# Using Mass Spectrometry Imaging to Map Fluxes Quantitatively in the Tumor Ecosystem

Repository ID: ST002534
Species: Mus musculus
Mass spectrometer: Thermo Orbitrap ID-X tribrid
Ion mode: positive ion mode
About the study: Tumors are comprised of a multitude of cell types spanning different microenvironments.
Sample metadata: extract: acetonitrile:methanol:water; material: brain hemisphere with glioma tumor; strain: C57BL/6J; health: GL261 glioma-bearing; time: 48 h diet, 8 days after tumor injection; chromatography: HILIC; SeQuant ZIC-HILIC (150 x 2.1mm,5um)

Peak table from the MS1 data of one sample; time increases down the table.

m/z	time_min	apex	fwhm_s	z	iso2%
375.920	12.86	1.7e3	14	-	-
100.024	12.86	1.6e3	31	-	-
149.060	12.86	1.5e3	16	-	-
276.930	12.89	2.3e4	223	-	-
112.051	12.89	1.2e4	16	-	-
86.060	12.89	6.7e3	25	-	-
89.060	12.89	6.1e3	16	-	-
86.096	12.89	5.2e3	25	-	-
794.754	12.89	4.0e3	31	-	-
102.055	12.89	3.9e3	12	-	-
418.870	12.89	3.4e3	35	-	-
109.076	12.89	3.1e3	22	-	-
105.033	12.89	1.5e3	14	-	-
158.154	12.92	6.5e3	37	-	-
113.107	12.92	5.9e3	29	-	-
111.055	12.92	4.9e3	25	-	-
95.060	12.92	4.7e3	12	-	-
84.044	12.92	4.3e3	12	-	-
125.107	12.92	4.1e3	41	-	-
104.107	12.92	2.8e3	20	-	-
124.087	12.92	2.1e3	14	-	-
572.863	12.96	2.8e4	61	-	-
438.855	12.96	1.7e4	78	-	-
618.790	12.96	6.9e3	14	-	-
116.071	12.96	6.0e3	22	-	-
188.070	12.96	5.5e3	69	-	-
111.092	12.96	5.1e3	14	-	-
163.133	12.96	5.0e3	49	-	-
170.118	12.96	4.8e3	39	-	-
658.783	12.96	4.8e3	8	-	-
132.077	12.96	4.2e3	20	-	-
792.791	12.96	3.7e3	12	-	-
396.891	12.96	3.6e3	16	-	-
636.801	12.96	3.3e3	27	-	-
816.736	12.96	3.1e3	12	-	-
228.196	12.96	2.9e3	59	-	-
618.807	12.96	2.7e3	33	-	-
403.233	12.96	2.5e3	18	-	-
259.117	12.96	2.3e3	21	-	-
640.772	12.96	1.6e3	10	-	-
